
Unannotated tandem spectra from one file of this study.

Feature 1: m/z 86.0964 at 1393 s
major (over 10%): 86.0962. minor (up to 10%): 69.0698.
